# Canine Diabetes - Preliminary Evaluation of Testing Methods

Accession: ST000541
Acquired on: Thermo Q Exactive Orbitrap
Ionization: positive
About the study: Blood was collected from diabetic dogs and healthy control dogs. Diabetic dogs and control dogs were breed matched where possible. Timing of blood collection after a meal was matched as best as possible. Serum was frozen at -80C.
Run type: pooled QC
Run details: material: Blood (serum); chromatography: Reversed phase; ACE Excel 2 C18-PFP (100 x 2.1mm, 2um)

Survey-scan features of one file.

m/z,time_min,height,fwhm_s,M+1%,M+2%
186.0546,11.43,1.0e6,3,19,-
249.5621,11.43,6.9e5,2,35,-
149.0594,11.43,4.2e5,2,-,-
172.0456,11.43,4.0e5,2,25,-
152.5328,11.43,3.9e5,2,21,-
131.0490,11.43,3.2e5,2,-,-
156.0708,11.43,2.9e5,2,-,-
174.0438,11.43,2.8e5,2,-,-
144.5632,11.43,2.6e5,2,-,-
171.1374,11.44,3.0e5,6,-,-
248.5543,11.44,6.3e5,2,-,-
450.3202,11.44,6.3e5,2,28,-
226.5594,11.44,2.5e5,2,-,-
89.5066,11.44,7.0e5,1,-,-
70.0124,11.45,4.9e5,4,-,-
301.0743,11.45,4.7e5,2,21,-
147.0677,11.45,3.5e5,3,-,-
304.1405,11.45,2.7e5,2,-,-
151.5439,11.45,2.6e5,2,-,-
163.0519,11.45,2.0e6,2,18,-
130.0647,11.45,2.0e6,2,10,-
231.0758,11.45,1.6e6,2,13,-
172.0382,11.45,1.1e6,2,17,-
268.0595,11.45,8.3e5,2,27,-
171.0379,11.45,7.2e5,3,27,-
328.0593,11.45,7.2e5,2,16,-
173.5387,11.45,6.6e5,2,-,-
146.0597,11.45,5.3e5,3,6,-
132.0804,11.45,4.8e5,2,9,-
139.9876,11.45,4.3e5,3,-,-
246.0649,11.45,4.2e5,2,27,-
296.0909,11.45,3.4e5,2,39,-
187.0863,11.45,3.3e5,2,-,-
631.2722,11.45,3.2e5,1,22,-
350.2064,11.45,2.9e5,2,-,-
170.5396,11.45,2.9e5,2,-,-
151.5251,11.45,2.8e5,2,-,-
369.0862,11.45,2.6e5,2,-,-
183.5652,11.46,4.9e5,2,26,-
402.0942,11.46,2.6e5,2,23,43
365.1924,11.46,3.0e5,2,25,-
165.0354,11.46,5.3e5,2,-,-
173.0361,11.46,3.8e5,2,-,-
142.5387,11.46,2.9e5,2,-,-
192.5514,11.46,2.6e5,2,-,-
89.5066,11.47,9.2e5,2,-,-
424.3257,11.48,2.6e5,5,27,-
89.0081,11.49,2.6e5,3,-,-
90.5067,11.49,1.3e6,5,-,-
89.5066,11.49,1.1e6,1,-,-
227.1635,11.49,9.1e5,2,15,-
105.0908,11.49,4.9e5,2,-,-
245.1740,11.50,6.3e5,2,14,-
82.0220,11.50,4.7e5,1,-,-
89.5066,11.50,1.1e6,1,-,-
183.0906,11.50,3.0e5,2,16,-
70.0125,11.51,4.9e5,6,-,-
91.5044,11.51,4.9e5,7,-,-
151.0751,11.52,3.5e5,5,-,-
328.2473,11.52,4.1e5,3,23,-
371.2054,11.53,7.7e5,2,24,-
214.0849,11.53,9.5e5,2,25,-
275.1846,11.53,8.0e5,2,19,-
427.1632,11.53,3.7e5,2,22,-
89.0081,11.53,2.8e5,3,-,-
82.0221,11.55,5.1e5,4,-,-
169.1583,11.55,3.9e5,4,12,-
91.5044,11.57,5.8e5,2,-,-
102.0608,11.57,2.9e5,15,-,-
89.0081,11.58,2.9e5,2,-,-
102.0061,11.58,2.7e5,11,-,-
95.0438,11.59,2.6e5,3,-,-
89.5066,11.59,1.2e6,6,-,-
82.0221,11.59,5.0e5,3,-,-
70.0125,11.60,4.9e5,4,-,-
311.2184,11.60,4.3e5,3,18,-
73.0647,11.60,8.0e5,3,-,-
184.6086,11.60,3.2e5,3,-,-
289.2365,11.60,1.2e6,3,17,3
145.1220,11.60,1.0e6,3,10,-
90.5067,11.61,1.5e6,8,-,-
91.5044,11.61,5.6e5,3,-,-
182.1171,11.63,4.3e5,3,11,-
295.2259,11.64,9.4e5,3,21,-
266.1742,11.64,4.0e5,2,15,-
239.1634,11.64,3.6e5,2,14,-
257.1739,11.64,1.0e6,2,15,-
226.1269,11.64,4.1e5,4,-,-
279.1562,11.64,3.6e5,3,17,-
316.2473,11.64,1.7e6,2,21,3
206.1156,11.65,3.2e5,4,-,-
353.2288,11.66,1.7e6,4,19,-
313.2363,11.66,8.3e5,4,19,-
91.5044,11.66,6.5e5,6,-,-
89.0081,11.66,2.6e5,1,-,-
205.6138,11.66,1.5e6,4,-,-
82.0221,11.66,4.8e5,4,-,-
89.5066,11.67,1.2e6,2,-,-
113.0593,11.67,4.4e5,3,-,-
211.1323,11.67,3.3e5,3,-,-
348.2008,11.67,1.3e6,2,16,-
353.1561,11.67,1.0e6,2,15,-
89.5066,11.68,1.2e6,1,-,-
229.1428,11.68,4.5e5,3,11,-
303.1793,11.69,5.2e5,2,17,-
331.2114,11.69,3.3e5,2,20,-
89.5066,11.69,1.2e6,1,-,-
89.0081,11.70,2.9e5,3,-,-
89.5066,11.71,1.1e6,1,-,-
70.0124,11.72,4.4e5,1,-,-
215.1270,11.72,3.4e5,4,14,-
89.0081,11.72,3.1e5,3,-,-
285.2052,11.73,1.6e6,2,16,2
89.5066,11.73,1.1e6,1,-,-
325.1976,11.74,1.8e6,2,18,3
212.1113,11.74,1.1e6,2,25,-
191.5981,11.74,5.1e5,2,17,-
70.0125,11.74,4.4e5,1,-,-
82.0220,11.74,4.2e5,2,-,-
337.1975,11.74,2.8e5,2,21,-
140.0679,11.75,1.8e6,5,6,-
385.2208,11.75,9.7e5,2,20,3
441.1789,11.75,2.9e5,2,24,-
221.0927,11.76,1.3e6,2,21,-
257.1736,11.76,6.0e5,2,15,-
199.1688,11.77,3.3e5,4,13,-
91.5044,11.78,6.0e5,3,-,-
89.5066,11.78,1.2e6,3,-,-
102.0610,11.79,2.6e5,3,-,-
113.0594,11.80,4.5e5,3,-,-
309.1299,11.80,1.2e6,2,14,-
304.1745,11.80,5.5e5,3,19,-
89.0081,11.80,3.2e5,4,-,-
124.5434,11.80,3.0e5,74,-,-
89.5066,11.80,1.2e6,2,-,-
95.0438,11.80,2.9e5,14,-,-
102.0060,11.80,2.6e5,2,-,-
89.5066,11.83,1.4e6,3,-,-
70.0125,11.84,4.5e5,3,-,-
89.0081,11.84,3.5e5,3,-,-
360.2370,11.86,3.8e5,2,23,-
343.2105,11.86,4.8e5,2,20,-
365.1924,11.86,3.2e5,2,21,-
82.0220,11.87,4.5e5,1,-,-
95.0438,11.87,2.7e5,37,-,-
214.0890,11.89,3.4e5,2,12,-
188.0613,11.89,2.8e5,3,25,-
89.0081,11.89,3.0e5,1,-,-
482.3678,11.91,3.8e5,5,28,8
231.1584,11.91,3.0e5,2,13,-
89.0081,11.92,3.2e5,1,-,-
70.0124,11.93,4.3e5,1,-,-
89.0081,11.94,3.7e5,2,-,-
89.5066,11.94,1.4e6,3,-,-
89.0081,11.96,3.9e5,3,-,-
70.0124,11.96,4.6e5,8,-,-
169.1582,11.97,2.7e5,3,18,-
383.2393,11.97,4.0e5,2,22,-
89.5066,11.98,1.4e6,2,-,-
82.0221,11.98,4.7e5,8,-,-
102.0608,11.99,2.7e5,29,-,-
89.5066,12.00,1.4e6,3,-,-
82.0221,12.02,4.8e5,3,-,-
89.0081,12.03,3.2e5,2,-,-
171.1011,12.03,4.4e5,3,10,-
317.2314,12.04,3.9e5,2,23,-
189.1117,12.04,3.5e5,3,10,-
339.2133,12.04,3.1e5,2,16,-
89.0081,12.05,3.2e5,2,-,-
257.1737,12.05,2.7e5,2,21,-
228.1005,12.05,1.5e6,3,22,-
399.2364,12.05,1.0e6,3,23,-
473.1672,12.05,3.2e5,3,24,36
455.1944,12.07,3.2e5,3,24,-
70.0124,12.08,3.9e5,1,-,-
185.1531,12.08,3.7e5,4,-,-
89.5066,12.09,1.3e6,2,-,-
82.0221,12.09,4.3e5,3,-,-
230.2471,12.10,8.6e5,2,17,-
70.0124,12.11,3.9e5,2,-,-
262.1429,12.12,4.6e5,2,17,-
89.0081,12.12,4.2e5,4,-,-
277.1790,12.12,1.0e6,2,18,-
82.0221,12.12,4.4e5,3,-,-
89.5066,12.13,1.4e6,4,-,-
70.0124,12.13,4.5e5,1,-,-
352.0409,12.14,7.6e5,2,15,10
87.0804,12.15,2.6e5,2,-,-
105.0909,12.15,7.5e5,2,6,-
241.1790,12.15,7.0e5,2,17,-
251.1269,12.15,6.4e5,2,16,-
259.1898,12.15,3.6e5,2,14,-
219.1010,12.15,7.7e5,2,23,-
299.1843,12.16,1.2e6,2,17,-
198.5878,12.16,1.2e6,2,20,-
257.1739,12.16,1.1e6,2,15,-
129.0907,12.16,1.0e6,2,7,-
311.1843,12.17,2.1e6,2,20,3
89.0081,12.17,3.4e5,3,-,-
216.0957,12.17,4.1e5,2,24,-
